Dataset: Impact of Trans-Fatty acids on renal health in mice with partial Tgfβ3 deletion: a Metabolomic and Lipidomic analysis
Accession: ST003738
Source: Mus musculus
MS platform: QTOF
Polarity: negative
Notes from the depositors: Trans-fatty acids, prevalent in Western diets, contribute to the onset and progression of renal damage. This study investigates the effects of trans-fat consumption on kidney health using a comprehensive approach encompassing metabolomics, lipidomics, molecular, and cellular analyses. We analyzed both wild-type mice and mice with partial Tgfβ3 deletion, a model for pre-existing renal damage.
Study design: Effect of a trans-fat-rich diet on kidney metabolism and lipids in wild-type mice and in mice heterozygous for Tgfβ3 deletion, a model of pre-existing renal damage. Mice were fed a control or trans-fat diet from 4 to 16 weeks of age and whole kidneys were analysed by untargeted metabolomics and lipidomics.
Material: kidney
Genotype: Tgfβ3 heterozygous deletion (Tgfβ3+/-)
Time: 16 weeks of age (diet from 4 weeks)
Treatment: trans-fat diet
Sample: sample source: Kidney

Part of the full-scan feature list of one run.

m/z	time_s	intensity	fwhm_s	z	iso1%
463.231	264	1.2e3	9	-	-
418.164	264	1.2e3	10	-	-
436.132	264	9.5e2	10	-	-
492.186	264	8.9e2	13	-	-
565.263	264	8.8e2	15	-	-
446.161	265	3.3e3	11	1	33
389.213	265	2.6e3	10	-	-
403.228	265	2.0e3	9	-	-
385.191	265	1.5e3	15	-	-
391.136	265	1.0e3	12	-	-
437.232	265	9.8e2	14	-	-
481.206	265	9.7e2	13	-	-
518.091	265	9.6e2	10	-	-
152.899	266	1.4e3	160	-	-
460.213	266	1.1e3	17	-	-
795.953	266	9.8e2	366	-	-
547.094	266	9.2e2	7	-	-
578.084	266	8.7e2	301	-	-
442.168	267	1.4e3	13	-	-
357.172	267	1.3e3	12	-	-
422.153	267	1.1e3	9	-	-
305.249	271	1.0e3	9	-	-
248.964	272	1.0e3	98	-	-
182.897	272	9.9e2	111	-	-
221.947	276	1.9e3	59	-	-
221.976	276	9.9e2	39	-	-
340.983	277	1.1e3	11	-	-
419.253	279	9.7e2	10	-	-
397.229	281	1.4e3	36	-	-
386.983	281	1.0e3	46	-	-
492.193	281	9.8e2	8	-	-
151.891	281	9.1e2	4	-	-
502.224	283	2.2e3	10	1	27
466.329	283	9.3e2	9	-	-
236.969	284	8.9e2	11	-	-
435.288	285	1.0e3	37	-	-
241.058	285	8.8e2	32	-	-
363.929	287	1.0e3	48	-	-
292.983	287	8.9e2	15	-	-
92.902	289	9.3e2	15	-	-
427.179	294	3.3e3	19	-	-
472.177	294	2.8e3	17	1	32
443.224	294	2.5e3	19	1	38
411.206	294	1.5e3	19	-	-
429.244	294	1.4e3	9	-	-
462.148	294	1.1e3	9	-	-
458.198	295	3.1e3	11	1	30
620.233	295	1.9e3	11	1	54
349.237	295	1.7e3	10	-	-
391.223	295	1.2e3	17	-	-
383.189	295	9.6e2	14	-	-
176.952	295	9.5e2	37	-	-
417.151	296	1.2e3	11	-	-
468.182	296	9.8e2	17	-	-
415.228	297	2.2e3	20	-	-
428.183	297	1.0e3	10	-	-
429.189	298	9.6e2	20	-	-
570.210	299	1.8e3	11	-	-
447.271	299	1.7e3	8	-	-
482.166	299	1.4e3	7	-	-
473.275	300	3.2e3	11	1	32
248.966	300	8.7e2	27	-	-
651.104	301	1.5e3	333	-	-
608.039	302	1.5e3	447	-	-
198.966	303	2.0e3	447	-	-
682.058	303	1.5e3	384	-	-
151.894	304	1.1e3	43	-	-
118.941	304	1.1e3	71	-	-
625.105	305	1.1e3	222	-	-
244.972	306	1.8e3	372	-	-
225.004	307	1.0e3	59	-	-
241.057	311	9.1e2	8	-	-
310.965	314	1.7e3	366	-	-
331.264	314	1.2e3	8	-	-
256.012	317	1.0e3	278	-	-
218.869	319	1.6e3	37	-	-
150.963	319	8.7e2	379	-	-
176.953	320	1.1e3	69	-	-
256.953	321	1.4e3	65	-	-
437.815	323	1.1e3	389	-	-
117.931	329	1.2e3	115	-	-
325.275	332	1.4e3	12	-	-
550.282	334	1.2e3	12	1	47
262.859	338	1.3e3	156	-	-
151.894	340	1.1e3	36	-	-
329.959	342	1.2e3	75	-	-
119.010	342	1.1e3	33	-	-
198.892	343	9.3e2	118	-	-
188.949	343	8.7e2	97	-	-
187.941	344	9.6e2	82	-	-
413.003	347	1.6e3	449	-	-
221.976	347	1.0e3	13	-	-
239.905	350	1.7e3	170	-	-
401.976	350	1.3e3	54	-	-
98.939	350	8.8e2	124	-	-
218.886	351	9.1e2	20	-	-
505.802	351	8.8e2	19	-	-
377.948	355	1.0e3	48	-	-
237.020	356	1.2e3	75	-	-
180.900	357	2.2e3	113	-	-
256.934	357	1.4e3	65	-	-
352.859	358	2.3e3	171	-	-
296.992	360	1.0e3	500	-	-
119.010	360	1.0e3	13	-	-
248.964	364	1.1e3	53	-	-
235.925	366	2.0e3	114	-	-
577.085	367	1.4e3	401	-	-
263.867	367	8.6e2	9	-	-
420.844	368	1.1e3	179	-	-
176.951	370	1.3e3	16	-	-
248.965	370	1.1e3	12	-	-
151.896	372	9.9e2	9	-	-
369.012	373	9.3e2	75	-	-
488.242	375	1.0e3	7	-	-
652.101	375	8.8e2	343	-	-
241.060	375	8.6e2	17	-	-
460.213	376	3.4e3	12	-	-
417.243	376	1.8e3	14	-	-
413.222	376	1.4e3	12	-	-
419.166	376	9.8e2	18	-	-
429.195	377	3.3e3	12	1	26
474.192	377	3.2e3	12	1	31
445.239	377	3.0e3	12	1	29
622.248	377	1.7e3	12	1	55
351.252	377	1.6e3	10	-	-
431.259	377	1.3e3	11	-	-
470.197	377	1.0e3	12	-	-
233.861	377	9.6e2	279	-	-
464.163	378	9.8e2	11	-	-
446.196	378	9.6e2	12	-	-
461.218	379	8.9e2	14	-	-
397.233	379	8.6e2	15	-	-
393.240	380	9.9e2	15	-	-
248.963	383	1.0e3	16	-	-
681.060	384	1.9e3	357	-	-
151.923	384	1.5e3	391	-	-
164.895	386	1.1e3	71	-	-
229.010	386	9.8e2	70	-	-
221.975	387	1.0e3	12	-	-
451.969	388	1.0e3	38	-	-
145.897	391	1.1e3	130	-	-
221.970	393	9.5e2	10	-	-
158.893	394	9.0e2	47	-	-
180.915	398	1.6e3	9	-	-
377.948	399	8.6e2	26	-	-
356.030	400	2.9e3	467	-	-
152.897	400	1.2e3	16	-	-
258.915	400	9.7e2	94	-	-
433.966	401	1.2e3	386	-	-
255.942	401	1.0e3	14	-	-
429.048	402	2.7e3	475	-	-
151.895	402	1.1e3	179	-	-
191.954	403	2.4e3	784	1	19
195.913	403	1.0e3	98	-	-
144.943	403	9.3e2	203	-	-
431.003	404	1.2e3	9	-	-
210.950	405	2.4e3	479	-	-
253.920	405	1.9e3	273	-	-
352.856	406	2.3e3	12	-	-
241.059	406	9.3e2	90	-	-
196.970	408	1.4e3	313	-	-
225.004	408	1.2e3	136	-	-
184.877	408	8.9e2	16	-	-
270.971	409	3.2e3	457	-	-
185.884	409	1.2e3	219	-	-
256.953	411	1.7e3	183	-	-
670.029	411	1.5e3	341	-	-
680.059	412	3.2e3	379	-	-
310.931	412	1.0e3	100	-	-
607.041	413	1.8e3	437	-	-
201.896	413	8.9e2	133	-	-
352.860	415	2.0e3	22	-	-
176.951	417	1.2e3	40	-	-
152.899	419	1.2e3	51	-	-
672.027	421	1.1e3	356	-	-
68.996	421	1.0e3	40	-	-
152.960	423	1.0e3	103	-	-
176.955	423	1.0e3	7	-	-
150.915	423	9.4e2	70	-	-
221.976	428	9.4e2	5	-	-
217.861	429	1.9e3	696	-	-
255.943	429	1.1e3	30	-	-
158.893	432	9.1e2	30	-	-
352.855	433	2.0e3	7	-	-
184.877	433	8.7e2	40	-	-
327.960	434	9.8e2	58	-	-
226.967	436	1.2e3	149	-	-
248.081	438	9.6e2	49	-	-
218.885	438	8.7e2	93	-	-
176.979	440	1.1e3	249	-	-
292.980	441	1.0e3	14	-	-
176.950	442	1.2e3	14	-	-
340.985	442	1.2e3	186	-	-
235.926	443	2.2e3	73	-	-
188.949	444	9.4e2	15	-	-
368.006	444	9.0e2	270	-	-
145.897	447	1.1e3	90	-	-
284.987	447	9.1e2	96	-	-
533.024	451	2.3e3	459	-	-
357.027	452	2.2e3	261	-	-
119.010	453	1.1e3	32	-	-
504.067	453	9.4e2	124	-	-
745.048	454	1.2e3	187	-	-
256.934	455	1.6e3	184	-	-
727.118	455	9.7e2	204	-	-
281.967	456	1.5e3	177	-	-
283.008	456	1.1e3	156	-	-
188.948	459	8.7e2	76	-	-
503.067	462	1.7e3	426	-	-
221.975	463	1.1e3	54	-	-
725.122	464	1.8e3	188	-	-
736.519	465	2.4e3	12	1	56
152.898	465	9.7e2	28	-	-
164.929	466	1.6e3	439	-	-
326.904	467	9.9e2	80	-	-
289.907	467	9.1e2	115	-	-
147.965	469	2.5e3	589	-	-
96.939	469	1.2e3	9	-	-
282.011	470	1.7e3	292	-	-
430.047	470	1.1e3	242	-	-
292.979	470	8.8e2	13	-	-
459.005	472	3.0e3	510	-	-
239.905	472	1.5e3	161	-	-
173.871	474	1.6e3	400	-	-
235.926	478	2.4e3	23	-	-
181.926	478	2.1e3	184	-	-
327.034	479	1.0e3	69	-	-
370.004	481	2.4e3	460	-	-
176.951	481	1.2e3	56	-	-
756.076	483	1.8e3	195	-	-
262.859	484	1.2e3	96	-	-
119.010	484	9.7e2	31	-	-
327.959	485	9.5e2	23	-	-
218.885	485	8.9e2	13	-	-
104.929	488	9.7e2	78	-	-
158.940	496	8.6e2	181	-	-
376.950	500	1.3e3	150	-	-
226.967	501	1.1e3	74	-	-
363.928	502	1.2e3	141	-	-
402.976	502	1.1e3	135	-	-
183.923	503	9.2e2	83	-	-
104.929	503	8.7e2	62	-	-
152.897	505	9.6e2	15	-	-
754.077	507	3.1e3	205	-	-
68.996	508	1.1e3	7	-	-
726.119	509	1.2e3	197	-	-
138.907	509	1.1e3	199	-	-
699.123	509	1.1e3	195	-	-
221.975	509	9.1e2	16	-	-
241.058	509	8.8e2	55	-	-
184.878	513	8.7e2	24	-	-
958.500	514	9.6e2	9	-	-
744.048	515	1.9e3	192	-	-
671.030	515	1.1e3	286	-	-
369.012	515	9.5e2	184	-	-
426.892	516	8.9e2	136	-	-
301.932	518	1.5e3	153	-	-
198.892	519	9.4e2	82	-	-
465.921	522	1.1e3	323	-	-
377.949	522	9.3e2	76	-	-
144.959	525	8.7e2	178	-	-
522.993	527	1.2e3	151	-	-
142.897	528	9.3e2	264	-	-
320.887	529	2.0e3	473	-	-
218.868	529	1.6e3	374	-	-
521.992	534	2.4e3	260	-	-
448.976	535	1.5e3	254	-	-
804.068	535	9.1e2	160	-	-
956.981	539	1.8e3	15	2	74
746.046	540	1.6e3	167	-	-
255.943	541	1.4e3	120	-	-
327.959	542	1.1e3	14	-	-
152.899	542	9.4e2	49	-	-
449.972	543	1.9e3	182	-	-
523.989	543	1.5e3	229	-	-
218.885	543	8.7e2	70	-	-
329.958	544	1.4e3	151	-	-
299.936	545	3.3e3	295	-	-
374.955	545	2.8e3	150	-	-
262.860	545	1.4e3	59	-	-
386.983	545	1.1e3	106	-	-
281.965	546	8.8e2	10	-	-
297.045	547	9.0e2	10	-	-
799.141	547	8.6e2	47	-	-
311.962	548	1.0e3	379	-	-
136.863	548	9.0e2	158	-	-
295.993	550	1.6e3	378	-	-
598.008	550	1.2e3	343	-	-
371.958	550	1.1e3	114	-	-
293.987	551	2.3e3	468	-	-
221.975	552	1.0e3	12	-	-
289.907	552	9.7e2	30	-	-
188.949	553	1.1e3	28	-	-
339.988	554	2.3e3	509	-	-
596.011	554	1.9e3	274	-	-
330.954	555	1.9e3	182	-	-
255.945	555	1.1e3	6	-	-
262.858	557	1.1e3	13	-	-
444.021	557	1.1e3	157	-	-
151.895	557	9.4e2	53	-	-
971.993	559	1.3e3	6	2	92
150.914	559	9.6e2	90	-	-
352.859	562	2.7e3	130	-	-
176.951	563	1.2e3	61	-	-
560.215	564	2.7e3	19	-	-
552.267	564	2.4e3	13	-	-
129.880	564	1.2e3	141	-	-
611.320	564	1.2e3	15	1	52
376.927	564	9.4e2	15	-	-
235.926	565	3.0e3	155	-	-
495.324	565	2.5e3	10	1	29
473.284	565	2.3e3	20	1	27
94.918	565	1.5e3	41	-	-
1038.926	565	1.1e3	28	-	-
122.931	565	1.0e3	47	-	-
86.954	565	9.8e2	43	-	-
92.902	565	9.8e2	45	-	-
530.240	565	9.5e2	11	-	-
144.943	565	9.3e2	95	-	-
338.874	566	2.3e3	58	-	-
485.274	566	2.1e3	14	1	49
426.968	566	1.8e3	19	-	-
531.238	566	1.5e3	14	-	-
906.596	566	1.3e3	11	1	57
916.622	566	1.2e3	12	1	82
554.265	566	1.1e3	11	-	-
861.673	566	1.1e3	9	1	52
114.948	566	1.1e3	15	-	-
150.963	566	9.9e2	128	-	-
562.297	566	9.8e2	16	-	-
137.899	566	9.8e2	61	-	-
635.411	566	9.7e2	13	-	-
304.914	567	2.9e3	452	-	-
93.909	567	2.8e3	33	-	-
242.944	567	2.7e3	301	-	-
209.928	567	1.3e3	48	-	-
327.184	567	1.3e3	299	-	-
554.223	567	1.2e3	17	1	42
514.276	567	1.2e3	18	-	-
529.238	567	1.1e3	12	-	-
528.238	567	9.4e2	12	-	-
561.216	567	9.2e2	9	-	-
553.270	567	9.0e2	19	-	-
263.867	567	8.6e2	130	-	-
546.189	568	1.9e3	13	1	39
159.982	568	1.4e3	46	-	-
225.005	568	1.3e3	121	-	-
128.932	568	1.2e3	21	-	-
174.878	568	1.2e3	328	-	-
564.252	569	1.7e3	16	1	48
326.904	569	1.2e3	152	-	-
792.494	569	1.1e3	21	-	-
202.929	569	1.0e3	102	-	-
135.902	570	2.7e3	42	-	-
950.946	570	9.8e2	224	-	-
57.951	571	1.2e3	30	-	-
207.975	571	8.7e2	35	-	-
150.982	572	9.5e2	23	-	-
255.233	574	1.0e3	25	-	-
241.059	574	9.6e2	57	-	-
152.899	574	9.0e2	16	-	-
196.920	577	1.0e3	25	-	-
258.916	577	8.9e2	40	-	-
874.590	578	1.4e3	18	1	57
218.983	578	8.6e2	212	-	-
920.595	581	3.0e3	17	1	51
327.956	581	1.1e3	9	-	-
433.967	581	9.6e2	236	-	-
188.946	583	9.5e2	9	-	-
291.886	584	9.6e2	11	-	-
344.864	584	8.7e2	81	-	-
376.951	586	1.1e3	17	-	-
187.941	586	9.3e2	149	-	-
211.021	588	9.4e2	174	-	-
114.989	589	2.9e3	468	-	-
180.915	589	1.2e3	17	-	-
281.967	589	1.0e3	22	-	-
248.080	589	9.2e2	35	-	-
744.048	590	1.8e3	255	-	-
256.952	591	1.2e3	62	-	-
726.117	591	9.5e2	212	-	-
915.599	592	9.0e2	79	-	-
1066.652	594	1.2e3	24	-	-
294.955	594	9.2e2	217	-	-
670.029	595	1.7e3	254	-	-
172.866	595	9.7e2	70	-	-
352.855	596	2.3e3	11	-	-
401.975	596	1.0e3	24	-	-
801.135	597	1.2e3	206	-	-
307.856	601	2.4e3	734	-	-
117.931	601	1.2e3	104	-	-
597.012	601	9.5e2	244	-	-
236.952	602	1.3e3	251	-	-
844.485	603	1.9e3	14	1	48
327.958	603	9.7e2	16	-	-
182.897	604	1.0e3	235	-	-
207.976	604	1.0e3	52	-	-
577.086	605	1.3e3	190	-	-
221.974	605	1.1e3	6	-	-
568.262	607	1.4e3	13	-	-
